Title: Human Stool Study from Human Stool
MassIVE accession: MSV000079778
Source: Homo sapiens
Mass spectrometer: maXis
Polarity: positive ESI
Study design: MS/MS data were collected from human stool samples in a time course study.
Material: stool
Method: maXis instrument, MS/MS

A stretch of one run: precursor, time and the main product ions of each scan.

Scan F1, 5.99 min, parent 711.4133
peak_mz	102.0665	111.0714	124.0798	133.0838	144.0735	145.0199	146.0900	155.0963	159.1032	164.0064	166.0893	177.1076	178.1094	199.1194	213.0880	213.7820	221.1317	226.0791	229.1209	253.1417	272.1217	316.9343	337.1385	393.2028	397.1286	431.1633	476.1843	632.7479
norm. int.	52.49	24.35	22.45	100.00	14.86	12.95	35.40	29.54	17.27	13.29	16.24	71.48	23.14	15.37	13.12	13.12	30.05	13.65	14.69	14.50	13.29	13.82	15.03	16.93	13.48	19.35	13.12	13.99

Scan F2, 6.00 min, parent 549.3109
peak_mz	102.0658	124.0795	133.0837	134.0853	137.0588	144.0745	146.0894	152.0569	155.0941	166.0873	168.1045	174.0707	175.0853	177.1089	182.0587	188.0981	207.0530	219.1177	221.1341	232.1185	233.0667	262.1162	299.1642	331.1656	349.1728	438.2361	481.2542	525.2762
norm. int.	32.69	34.86	100.00	10.61	8.76	27.37	36.52	11.27	11.01	29.66	8.11	12.33	8.57	63.43	18.98	11.14	8.04	6.66	17.99	7.18	8.76	8.04	14.77	8.76	7.84	6.73	11.07	8.97

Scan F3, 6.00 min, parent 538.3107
peak_mz	71.9791	102.0658	114.9695	124.0790	125.0780	132.0734	133.0824	137.0602	144.0730	146.0915	155.0968	166.0853	175.0835	177.1095	178.1087	188.1024	221.1330	240.1040	277.0997	287.1319	299.1095	349.1756	393.2034	437.2184	479.2481	481.2546	502.2460	526.2612
norm. int.	10.90	46.00	9.94	38.21	16.16	14.25	100.00	20.59	23.11	30.42	18.32	13.54	13.17	47.66	12.10	14.01	13.89	10.18	9.46	10.06	9.22	17.85	13.17	22.88	10.18	22.16	9.82	12.57

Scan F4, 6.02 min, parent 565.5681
peak_mz	102.0678	124.0812	131.0584	133.0846	137.0606	144.0756	146.0927	152.0579	160.0438	166.0881	177.1090	188.1001	196.0862	199.1219	210.1152	221.1372	227.0966	240.1085	262.1222	265.1608	305.1548	309.1894	331.1696	437.2266	453.1852	481.2542	507.2730	563.7913
norm. int.	59.47	39.38	16.91	100.00	21.12	66.50	31.10	19.64	34.96	46.66	80.03	22.02	26.56	22.92	27.69	22.58	15.44	13.39	14.76	22.58	16.35	14.98	15.66	28.15	16.46	15.77	14.18	12.60

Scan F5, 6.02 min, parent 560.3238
peak_mz	102.0669	124.0794	133.0847	137.0609	138.0341	139.0470	144.0764	146.0935	155.0948	159.1040	166.0889	174.0717	175.0864	177.0506	177.1097	178.1134	196.0833	199.0901	199.1190	204.0677	210.1110	221.1363	283.1716	349.1807	393.2077	437.2336	446.2170	481.2534
norm. int.	38.40	29.96	100.00	10.45	14.98	9.41	33.96	23.50	20.68	13.79	29.42	10.30	10.53	11.49	55.37	15.78	13.71	10.97	10.68	9.86	14.31	18.02	9.12	15.34	18.53	15.78	10.01	14.45

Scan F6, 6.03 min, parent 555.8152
peak_mz	102.0669	111.0696	113.0598	115.0728	124.0801	131.0665	133.0846	134.0896	144.0762	146.0919	147.0913	155.0969	159.1011	163.0242	166.0914	168.1035	177.1098	179.1121	188.1007	190.1125	196.0815	221.1347	251.0771	349.1718	393.1992	437.2347	481.2492	525.2803
norm. int.	74.56	10.79	7.24	9.87	50.78	13.49	100.00	8.16	25.32	32.37	13.29	27.25	9.01	6.77	8.16	8.36	50.00	9.14	9.94	17.96	13.02	17.83	8.09	6.65	6.98	11.77	9.80	10.46

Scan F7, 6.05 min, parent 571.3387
peak_mz	102.0687	124.0813	133.0871	134.0897	138.0334	144.0775	145.0196	145.0783	146.0936	155.0964	166.0914	168.1045	174.0732	177.1124	188.1027	190.1187	193.1107	196.0873	221.1383	254.1410	277.1036	372.1737	393.2042	437.2383	463.2490	481.2586	525.2862	569.3095
norm. int.	63.67	42.50	100.00	14.62	26.68	54.25	9.19	9.57	35.18	10.10	27.34	17.33	14.84	90.97	20.35	10.85	10.32	9.34	19.97	14.62	9.72	10.55	15.60	12.05	10.32	22.16	15.98	9.95

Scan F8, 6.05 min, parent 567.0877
peak_mz	102.0683	111.0745	113.0604	115.0754	124.0818	131.0689	133.0870	134.0916	144.0756	146.0952	151.0962	155.1005	157.0869	161.0630	161.1185	166.0885	168.1079	174.0757	177.1131	178.1167	188.1020	196.0829	221.1382	265.1677	277.0970	337.1708	525.2933	526.2936
norm. int.	46.02	6.98	5.33	5.37	53.76	8.67	100.00	8.20	11.79	25.17	6.88	15.60	7.12	6.60	5.99	14.61	6.37	5.33	52.00	8.11	9.38	9.05	14.71	6.79	7.92	5.61	6.18	5.89

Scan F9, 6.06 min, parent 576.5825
peak_mz	102.0692	124.0802	131.0693	133.0864	138.0369	144.0771	146.0732	146.0938	152.0651	160.0398	161.0650	166.0890	167.0946	168.1078	174.0736	177.1124	182.0631	188.1043	196.0860	199.1245	210.1161	221.1410	232.1266	251.0786	277.0910	349.1850	481.2604	537.3085
norm. int.	40.31	23.79	9.89	100.00	11.35	37.23	8.50	35.08	8.50	8.50	8.50	63.43	10.94	26.12	11.69	53.27	8.14	30.08	8.20	8.09	7.97	20.59	9.31	9.89	9.54	8.50	14.83	8.50

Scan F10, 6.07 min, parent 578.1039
peak_mz	102.0705	117.0943	122.0638	124.0832	131.0715	133.0888	134.0952	137.0661	142.0951	144.0794	146.0977	152.0653	155.1023	161.0647	164.1083	166.0938	168.1110	174.0771	177.0540	177.1155	178.1204	188.1068	190.1222	221.1400	239.1104	239.1508	277.1010	481.2730
norm. int.	51.03	5.75	4.43	33.50	9.94	100.00	9.73	8.33	4.50	14.71	17.11	4.15	16.91	4.81	5.02	7.60	13.88	7.81	4.43	48.22	5.89	7.22	4.50	6.27	4.39	5.82	5.44	4.18

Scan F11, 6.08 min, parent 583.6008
peak_mz	102.0705	111.0751	124.0832	133.0885	134.0918	144.0805	146.0964	147.0404	152.0632	155.1009	166.0947	168.1088	177.1152	188.1052	199.1302	210.1188	221.1406	222.1445	265.1692	346.1939	350.1808	393.2153	419.2284	437.2482	462.2170	463.2151	464.2239	569.3290
norm. int.	70.75	15.25	37.43	100.00	12.57	40.23	34.59	10.14	16.92	20.28	31.47	12.95	88.04	14.71	12.35	13.49	24.01	14.17	12.65	10.90	12.65	10.14	15.17	11.51	26.98	14.26	10.14	14.03

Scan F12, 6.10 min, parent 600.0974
peak_mz	102.0686	111.0751	117.0932	124.0818	131.0675	133.0866	134.0893	142.0931	144.0772	146.0956	152.0594	155.1000	159.1047	166.0890	168.1073	175.0992	177.1129	188.1031	196.0845	210.1121	221.1382	265.1627	277.0946	283.1743	349.1790	393.2094	437.2362	569.3130
norm. int.	58.69	8.93	7.08	29.76	10.18	100.00	8.47	6.52	41.24	29.47	11.89	17.63	6.99	35.45	13.93	10.55	67.09	21.37	6.57	10.00	20.78	7.45	9.25	6.85	7.59	8.05	9.39	7.87

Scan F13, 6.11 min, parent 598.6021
peak_mz	102.0682	105.0591	111.0721	124.0812	131.0731	133.0867	134.0908	144.0772	146.0715	146.0946	155.0993	166.0892	168.1090	174.0745	175.0953	177.1123	188.1034	221.1369	232.1231	243.1507	265.1676	276.1631	375.1961	393.2154	437.2401	438.2370	551.3015	569.3203
norm. int.	35.60	4.40	8.91	24.89	5.22	100.00	11.02	25.15	4.72	30.40	20.03	14.12	8.87	4.29	5.51	58.64	12.30	17.20	4.58	4.18	6.98	4.08	5.33	6.58	4.51	4.65	4.43	6.73

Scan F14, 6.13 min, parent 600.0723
peak_mz	89.0582	102.0622	113.0530	115.0685	124.0725	131.0630	133.0778	134.0829	135.0797	139.0409	144.0682	146.0838	152.0514	155.0899	159.0937	166.0789	168.0977	174.0635	175.0840	177.0414	177.1001	178.1022	188.0888	190.1069	212.1184	221.1224	265.1445	299.1189
norm. int.	4.57	50.24	7.18	5.15	28.27	7.07	100.00	7.45	4.29	5.12	17.82	21.15	4.33	9.99	7.97	10.41	9.61	8.62	4.53	4.19	50.73	9.82	4.19	7.39	4.74	13.33	8.31	4.53

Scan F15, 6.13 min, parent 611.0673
peak_mz	102.0622	111.0656	115.0713	124.0734	131.0600	133.0774	134.0808	144.0675	146.0852	149.0769	155.0876	159.0903	166.0793	168.0961	174.0586	175.0856	177.1001	178.1042	188.0883	190.1075	196.0755	204.0617	210.0987	221.1210	239.1333	240.0989	265.1482	437.2065
norm. int.	44.04	5.35	5.47	34.50	9.57	100.00	9.01	21.89	16.63	5.47	13.60	4.56	14.44	11.98	6.32	10.39	51.90	5.98	7.17	4.47	4.82	4.19	7.96	12.43	4.96	5.29	5.83	7.87

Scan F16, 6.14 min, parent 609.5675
peak_mz	89.0524	102.0611	111.0669	117.0832	124.0737	131.0624	133.0779	137.0561	138.0260	143.0603	144.0686	146.0849	155.0873	159.0901	166.0790	168.0952	175.0820	177.1008	178.1052	188.0880	190.0802	221.1246	232.1142	251.0656	254.1211	393.1801	437.2019	569.2774
norm. int.	4.83	52.49	10.59	5.65	44.26	6.25	100.00	4.47	7.17	5.89	21.22	33.25	30.69	7.27	19.90	8.03	5.03	59.08	13.71	5.79	4.47	8.94	4.21	4.61	4.70	5.85	7.50	5.16

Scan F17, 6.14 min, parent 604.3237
peak_mz	102.0624	120.0729	124.0732	133.0773	144.0701	146.0841	147.0295	155.0883	166.0789	168.0963	177.0439	177.1006	179.1056	188.0891	190.0997	199.0824	199.1091	221.1234	232.1150	265.1418	317.1317	326.0795	375.1754	393.1792	437.2105	481.2223	507.2549	525.2637
norm. int.	71.09	11.87	41.82	100.00	50.10	20.12	9.58	11.43	39.79	11.43	11.51	37.96	9.31	17.49	10.55	9.23	16.61	20.21	11.87	12.56	10.37	9.31	9.75	11.60	10.28	10.89	11.87	10.02

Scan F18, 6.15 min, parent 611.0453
peak_mz	102.0565	111.0597	117.0789	124.0671	133.0706	134.0747	144.0602	146.0755	149.0669	155.0822	161.0966	166.0704	168.0865	175.0771	177.0347	177.0914	178.0953	180.0791	188.0798	196.0609	210.0868	218.0716	221.1141	232.0977	283.1393	323.0988	523.2355	569.2503
norm. int.	38.23	4.45	4.28	37.45	100.00	8.45	12.12	12.38	4.55	13.94	4.00	8.51	4.04	4.61	4.28	50.54	6.18	4.07	6.21	5.33	6.75	7.09	8.11	4.21	4.51	7.77	5.53	5.87

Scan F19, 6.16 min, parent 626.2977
peak_mz	102.0564	111.0573	124.0666	131.0548	133.0709	134.0731	137.0484	144.0605	146.0781	155.0837	166.0707	168.0877	174.0515	177.0909	178.0948	188.0803	199.1024	207.0254	210.0873	221.1117	232.1010	254.1150	283.1399	331.1328	393.1620	437.1829	525.2346	613.2612
norm. int.	41.46	7.03	36.25	10.08	100.00	5.95	8.05	43.58	27.64	18.25	25.27	20.35	5.84	68.36	7.33	16.41	10.46	7.21	7.71	17.90	14.73	6.60	6.07	6.57	7.86	7.37	6.30	8.09

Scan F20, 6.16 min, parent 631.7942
peak_mz	102.0560	111.0609	113.0474	117.0777	124.0665	133.0708	134.0729	144.0604	146.0757	147.0195	155.0807	166.0704	168.0870	177.0917	178.0917	188.0795	210.0896	221.1107	232.1020	233.0437	254.1069	265.1310	331.1288	347.1298	393.1709	437.1816	525.2338	613.2640
norm. int.	45.80	5.79	6.14	5.72	41.46	100.00	7.31	56.30	25.32	6.32	16.60	26.90	19.67	69.78	6.39	20.13	6.99	15.58	10.24	7.20	7.34	6.71	7.98	6.85	8.54	9.67	5.86	8.37

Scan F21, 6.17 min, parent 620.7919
peak_mz	102.0568	111.0604	117.0773	124.0672	131.0531	132.0538	133.0707	134.0744	144.0592	146.0769	155.0797	166.0680	168.0897	175.0755	177.0375	177.0916	178.0929	188.0807	190.0976	199.0994	221.1117	232.0961	277.0570	337.1378	393.9184	477.9364	539.9373	569.2552
norm. int.	40.82	4.62	4.53	26.98	5.58	4.04	100.00	6.80	11.91	31.69	18.07	13.82	5.30	7.35	4.84	50.49	5.79	4.14	7.32	7.10	5.48	5.24	6.74	4.53	4.17	8.12	12.49	4.56

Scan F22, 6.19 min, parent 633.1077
peak_mz	102.0655	111.0700	113.0552	115.0707	117.0878	124.0752	131.0671	133.0813	134.0825	141.0879	144.0711	146.0884	155.0928	166.0844	168.0988	175.0909	177.1059	178.1084	186.1077	188.0987	199.1187	210.1087	221.1302	232.1209	243.1156	283.1702	437.2233
norm. int.	67.58	5.97	4.84	4.94	5.87	41.70	7.29	100.00	14.81	4.13	16.24	28.00	22.66	18.42	4.90	10.36	61.91	4.35	5.19	6.71	8.48	4.61	13.55	4.52	4.13	4.52	4.26

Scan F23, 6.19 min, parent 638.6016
peak_mz	102.0646	117.0857	124.0762	133.0814	137.0578	144.0709	146.0876	155.0939	166.0832	168.1012	174.0613	177.0485	177.1053	178.1100	188.0960	190.1125	210.1081	221.1286	232.1265	265.1547	283.1656	331.1645	332.1667	349.1703	393.1973	437.2155	481.2457	525.2709
norm. int.	24.43	9.88	37.94	100.00	9.88	59.33	38.57	24.95	48.39	10.93	11.63	9.99	88.96	17.82	25.95	7.01	8.24	12.68	9.99	16.08	10.17	7.42	9.41	8.12	9.76	13.56	9.58	8.53

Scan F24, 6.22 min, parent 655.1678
peak_mz	102.0738	115.0815	117.0979	124.0872	131.0755	133.0924	134.0957	144.0833	146.1013	155.1069	166.0975	168.1135	175.1034	177.0624	177.1209	178.1230	188.1109	190.1293	196.0939	210.1272	221.1485	265.1741	331.1841
norm. int.	43.14	4.24	8.73	45.85	6.60	100.00	8.21	17.33	30.81	23.34	12.30	13.27	7.22	5.89	51.51	4.59	11.74	7.05	4.63	9.51	13.55	5.33	5.62

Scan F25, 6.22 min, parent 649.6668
peak_mz	102.0731	113.0633	124.0887	131.0741	133.0932	134.0956	137.0677	144.0847	145.0354	146.1009	155.1075	166.0993	168.1132	175.1044	177.0631	177.1203	178.0646	210.1276	212.1469	221.1492	259.1144	305.1724	307.1240	393.2304	437.2559	457.2021	458.2057	613.3702
norm. int.	50.05	9.86	34.47	8.75	100.00	10.05	9.12	43.58	10.11	20.59	10.60	33.59	15.66	13.50	74.22	72.22	11.65	9.80	8.45	29.71	9.43	19.42	11.77	10.85	15.48	18.13	10.30	12.08

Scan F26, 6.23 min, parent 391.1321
peak_mz	107.0926	117.0349	143.0920	145.0308	149.0650	152.0633	155.0992	159.1205	177.0642	179.0720	189.0584	221.0264	234.0717	237.0126	251.0278	253.2278	258.1321	269.1440	307.1965	313.2042	326.2372	327.1554	337.2675	347.2007	369.0772	370.0861	386.0792	391.1328
norm. int.	12.32	23.60	11.44	11.80	20.42	11.44	13.56	26.59	32.57	11.09	18.31	11.27	11.80	11.44	17.43	20.07	11.62	17.08	12.50	12.15	11.97	13.38	15.32	11.44	13.02	12.32	11.44	100.00

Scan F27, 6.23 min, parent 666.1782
peak_mz	102.0730	111.0775	117.0977	124.0868	131.0746	133.0921	134.0954	144.0836	146.1012	155.1053	166.0976	168.1150	177.0624	177.1198	188.1111	190.1301	210.1252	221.1473	265.1758
norm. int.	39.43	4.20	7.14	42.43	5.70	100.00	7.49	17.25	24.79	15.67	10.03	7.61	8.95	47.49	7.60	4.62	4.58	12.65	5.70

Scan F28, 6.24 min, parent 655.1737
peak_mz	102.0730	117.0958	124.0868	131.0742	133.0920	134.0946	144.0833	145.0321	146.1010	155.1062	159.1097	160.0509	166.0984	168.1153	175.1018	177.0614	177.1199	178.0650	188.1107	190.1262	199.1041	199.1323	202.1245	210.1241	221.1485	243.1633	306.1716	459.2081
norm. int.	47.97	14.34	36.08	7.25	100.00	13.23	12.76	8.28	18.66	23.29	6.89	4.60	9.47	5.74	13.23	11.53	58.50	5.35	4.87	11.21	4.36	15.26	4.52	4.68	14.62	6.54	4.87	7.05

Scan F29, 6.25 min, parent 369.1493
peak_mz	117.0396	145.0352	146.0387	149.0665	177.0627	178.0660
norm. int.	14.25	66.16	5.39	11.79	100.00	6.74

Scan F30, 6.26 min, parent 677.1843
peak_mz	102.0729	111.0768	115.0800	117.0956	124.0861	131.0727	133.0918	134.0947	144.0826	146.0999	155.1049	166.0978	168.1117	175.1031	177.1191	178.1218	188.1105	210.1225	219.1321	221.1485	437.2493
norm. int.	48.93	5.36	5.91	6.54	41.09	7.46	100.00	6.54	16.76	30.79	20.69	9.91	11.00	7.70	52.34	6.49	7.53	6.39	4.73	13.62	4.68

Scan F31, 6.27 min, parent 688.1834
peak_mz	102.0729	111.0782	113.0650	117.0960	124.0865	131.0767	133.0919	134.0944	144.0830	146.1003	155.1048	159.1093	166.0980	168.1135	175.1026	177.1186	178.1217	188.1093	199.1339	210.1235	219.1322	221.1472	232.1400	265.1742
norm. int.	49.61	4.36	5.58	7.06	43.33	6.28	100.00	8.83	20.18	30.15	24.55	6.13	12.61	8.45	7.40	59.57	6.59	9.47	6.17	5.08	4.04	13.98	8.03	4.93

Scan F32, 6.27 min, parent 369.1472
peak_mz	117.0386	145.0346	146.0379	149.0661	161.0669	177.0620	178.0648
norm. int.	13.34	78.71	7.93	14.65	4.89	100.00	12.56

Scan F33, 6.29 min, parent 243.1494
peak_mz	117.0328	129.0749	131.0494	133.0572	134.1024	143.0539	145.0271	146.0344	149.0580	161.0583	162.0680	163.9909	171.9786	175.0053	177.0536	187.2240	188.9305	189.0244	190.0304	197.9985	200.9817	202.9828	208.0034	217.9866	220.0064	225.0388	231.0831	235.9974
norm. int.	31.81	13.61	10.92	10.13	13.13	17.25	100.00	18.82	18.52	17.09	18.36	12.82	16.77	18.68	37.65	11.87	10.44	13.45	9.97	10.60	15.19	12.66	9.81	23.41	11.55	16.46	10.60	25.78

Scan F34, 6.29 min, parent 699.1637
peak_mz	102.0679	111.0723	113.0602	117.0914	124.0802	131.0704	133.0856	134.0885	144.0755	146.0932	155.0988	166.0888	168.1054	175.0948	177.1108	178.1151	188.1019	190.1195	199.1236	221.1374	391.1109
norm. int.	43.24	5.37	4.96	6.53	43.92	5.96	100.00	6.15	13.78	31.84	25.49	19.19	8.69	6.75	69.09	5.40	8.25	4.30	5.89	12.96	4.32

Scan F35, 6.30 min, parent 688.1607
peak_mz	102.0679	111.0738	113.0603	115.0751	117.0911	124.0805	131.0691	133.0857	134.0884	144.0765	146.0938	155.0977	159.1010	166.0884	168.1088	175.0957	177.0525	177.1102	188.1012	199.1235	210.1136	221.1357	391.1143	435.2217
norm. int.	40.89	4.47	6.82	5.78	9.55	32.52	4.84	100.00	9.26	14.10	24.08	14.84	4.67	9.21	11.44	6.96	4.59	43.12	11.02	6.51	6.92	11.90	5.10	4.64

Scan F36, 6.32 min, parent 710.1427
peak_mz	102.0633	111.0683	124.0753	131.0631	133.0797	134.0828	144.0707	146.0869	155.0921	166.0824	168.0986	175.0878	177.1038	178.1061	188.0954	190.1107	199.1143	210.1065	221.1271
norm. int.	36.96	4.39	35.89	6.13	100.00	8.86	13.06	28.81	22.79	17.31	5.08	5.17	49.98	5.15	6.69	5.11	5.17	6.05	11.51

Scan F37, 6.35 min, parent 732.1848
peak_mz	102.0684	117.0912	124.0801	131.0699	133.0858	134.0896	144.0769	146.0936	155.0984	159.1003	166.0889	168.1061	175.0954	177.1112	188.1019	190.1181	199.1229	210.1161	221.1369
norm. int.	53.08	5.03	43.36	5.44	100.00	8.29	16.93	33.35	25.10	5.52	15.87	10.84	8.06	59.81	4.31	5.84	7.68	4.35	17.37

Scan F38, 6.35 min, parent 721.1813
peak_mz	102.0676	111.0735	113.0607	117.0902	124.0802	131.0676	133.0855	134.0886	144.0763	146.0938	155.0979	159.1003	166.0919	168.1060	175.0968	177.1111	178.1153	188.1018	190.1197	199.0963	199.1233	212.1362	221.1369	233.0670	265.1604	266.1638	353.2258	437.2319
norm. int.	55.03	6.45	7.18	9.59	66.94	4.42	100.00	14.01	15.37	36.77	40.31	6.95	11.74	12.10	11.93	67.48	5.23	8.81	7.91	5.01	11.65	4.14	11.60	4.39	7.01	4.73	4.81	5.09

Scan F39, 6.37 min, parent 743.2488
peak_mz	102.0756	113.0688	117.0984	124.0896	131.0806	133.0956	134.0990	144.0867	146.1037	155.1097	166.1012	168.1181	175.1075	177.1246	178.1267	188.1154	190.1329	199.1384	210.1301	221.1529
norm. int.	37.43	5.86	7.97	41.43	5.85	100.00	5.18	14.59	22.86	22.09	14.04	9.38	6.21	47.90	5.11	5.39	4.10	5.93	4.29	12.16

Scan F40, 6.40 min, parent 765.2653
peak_mz	102.0761	117.0997	124.0902	131.0787	133.0961	134.0996	144.0873	146.1051	155.1108	159.1131	166.1019	168.1198	175.1081	177.1251	178.1277	188.1174	199.1393	210.1295	221.1531	232.1437
norm. int.	45.21	4.57	40.01	6.44	100.00	6.49	16.59	30.42	22.16	4.91	8.32	10.53	8.78	58.15	5.35	11.09	9.12	4.29	14.71	4.16

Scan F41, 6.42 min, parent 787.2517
peak_mz	102.0722	111.0788	113.0637	115.0818	117.0952	124.0861	131.0745	133.0914	134.0941	144.0824	146.0995	155.1048	166.0963	168.1131	175.1024	177.1190	178.1216	188.1098	190.1267	199.1314	210.1245	221.1470	232.1379	265.1733
norm. int.	39.45	4.25	6.32	4.16	8.05	45.41	6.52	100.00	8.80	14.11	26.66	22.24	15.12	9.29	10.22	63.43	6.18	9.95	5.26	7.10	4.74	21.55	5.01	5.60

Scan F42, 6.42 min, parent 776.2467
peak_mz	102.0724	113.0629	117.0955	124.0859	131.0750	133.0912	134.0955	144.0826	146.0995	155.1055	159.1074	166.0974	168.1141	175.1028	177.1186	178.1214	188.1097	199.1323	210.1242	221.1464
norm. int.	31.96	4.25	6.08	38.96	5.12	100.00	6.91	13.07	34.30	16.03	5.65	9.39	8.48	7.98	62.89	5.37	9.28	6.47	5.61	13.55

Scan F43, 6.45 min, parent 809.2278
peak_mz	102.0673	113.0599	117.0899	124.0803	131.0691	133.0854	134.0882	144.0756	146.0926	155.0973	166.0887	168.1056	175.0943	177.1110	178.1138	188.1014	190.1187	199.1225	219.1195	221.1365
norm. int.	34.47	5.86	8.41	36.99	5.86	100.00	6.96	15.37	31.30	19.97	13.20	9.55	6.87	59.86	5.17	6.63	5.63	6.49	4.16	14.66

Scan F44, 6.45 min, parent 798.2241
peak_mz	102.0676	111.0726	113.0595	115.0747	117.0903	124.0807	131.0673	133.0855	134.0880	144.0764	146.0926	155.0982	159.1004	166.0888	168.1047	175.0936	177.1108	178.1135	188.0999	190.1197	199.1233	210.1153	221.1376	265.1617	309.1848
norm. int.	38.77	5.14	6.99	4.24	7.23	38.16	7.09	100.00	5.47	10.26	36.40	25.24	6.38	9.63	8.34	6.70	66.70	8.43	6.29	7.15	10.86	6.27	14.44	5.00	5.74

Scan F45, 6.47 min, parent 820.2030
peak_mz	102.0632	113.0544	117.0857	124.0748	131.0625	133.0801	134.0826	144.0698	146.0862	155.0914	159.0936	166.0819	168.0990	175.0872	177.1036	178.1073	188.0925	190.1093	199.1158	221.1280	265.1500
norm. int.	36.82	4.77	9.58	37.48	6.31	100.00	6.71	11.43	35.33	19.90	6.33	9.23	13.16	6.72	53.32	5.95	6.70	5.24	7.24	13.95	6.09

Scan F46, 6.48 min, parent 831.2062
peak_mz	102.0637	113.0538	117.0859	124.0755	131.0636	133.0802	134.0836	144.0694	146.0873	155.0908	159.0942	166.0825	168.0986	175.0872	177.1035	178.1072	188.0932	190.1099	199.1149	219.1120	221.1257	232.1168	265.1514
norm. int.	38.72	7.26	6.65	47.73	7.12	100.00	5.83	9.26	32.74	17.47	5.98	11.38	17.44	8.22	56.45	6.87	4.93	5.07	9.64	4.52	15.65	4.02	5.19

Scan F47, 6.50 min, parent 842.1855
peak_mz	102.0601	113.0499	117.0819	124.0706	131.0596	133.0753	134.0787	144.0650	146.0816	155.0860	159.0889	166.0760	168.0914	175.0807	177.0971	178.1013	188.0864	199.1080	210.0956	219.1044	221.1190	265.1411
norm. int.	37.96	5.08	8.14	33.94	6.40	100.00	7.33	10.53	29.20	18.24	4.08	7.43	11.69	6.23	53.91	4.86	5.10	8.23	4.14	4.65	19.07	5.88

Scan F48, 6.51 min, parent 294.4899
peak_mz	91.0494	103.0490	107.0411	108.0452	119.0470	120.8888	121.0199	121.0565	122.0598	125.9585	128.9474	131.0323	133.0563	136.1019	138.9479	147.0671	148.0663	149.0483	150.0465	151.0513	160.9910	179.0730	187.0816	205.0336	225.0319	235.0857	239.0858	245.1227
norm. int.	8.94	17.24	37.30	6.59	7.21	10.03	8.31	100.00	16.30	5.96	7.37	6.27	6.90	7.06	8.00	27.91	6.90	9.41	7.06	5.96	9.41	6.59	8.62	7.68	6.74	5.80	12.07	5.96

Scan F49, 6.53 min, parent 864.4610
peak_mz	102.0614	113.0531	117.0826	124.0730	131.0614	133.0774	134.0801	144.0671	146.0841	155.0883	159.0920	166.0794	168.0953	175.0829	177.0997	178.1023	188.0899	190.1071	199.1120	210.1025	219.1059	221.1228	243.1306	265.1451
norm. int.	36.08	5.79	10.59	41.11	9.68	100.00	8.73	12.98	33.69	18.62	4.87	8.98	17.94	7.27	67.24	4.35	11.17	6.14	12.48	5.34	5.00	14.18	4.10	6.46

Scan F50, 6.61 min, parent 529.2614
peak_mz	102.0571	111.0620	113.0473	115.0645	117.0800	124.0673	131.0515	133.0714	134.0755	138.0176	139.0351	144.0586	146.0772	152.0421	155.0816	159.0830	168.0878	174.0530	177.0931	178.0934	196.0656	221.1145	277.0655	305.1194	393.1660	481.2038	525.2271
norm. int.	47.61	6.85	4.15	4.26	4.30	48.22	5.17	100.00	6.05	6.13	5.86	8.37	26.20	8.00	11.19	4.99	6.09	6.17	56.45	5.48	4.61	6.13	6.38	4.36	4.45	4.82	4.15

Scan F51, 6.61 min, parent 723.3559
peak_mz	102.0569	113.0485	117.0798	124.0674	131.0545	133.0714	134.0749	144.0608	146.0771	155.0813	157.0669	166.0706	168.0876	175.0750	177.0914	178.0961	188.0818	190.0978	210.0935	212.1068	219.0937	221.1133	232.1023	234.1171	243.0917	243.1267	309.1503	481.2048
norm. int.	40.14	6.74	7.21	46.53	8.37	100.00	7.10	30.22	34.08	24.08	6.68	26.56	11.38	13.56	59.62	7.75	9.25	9.12	6.08	6.46	5.44	17.77	6.02	5.86	5.84	5.50	5.64	5.97
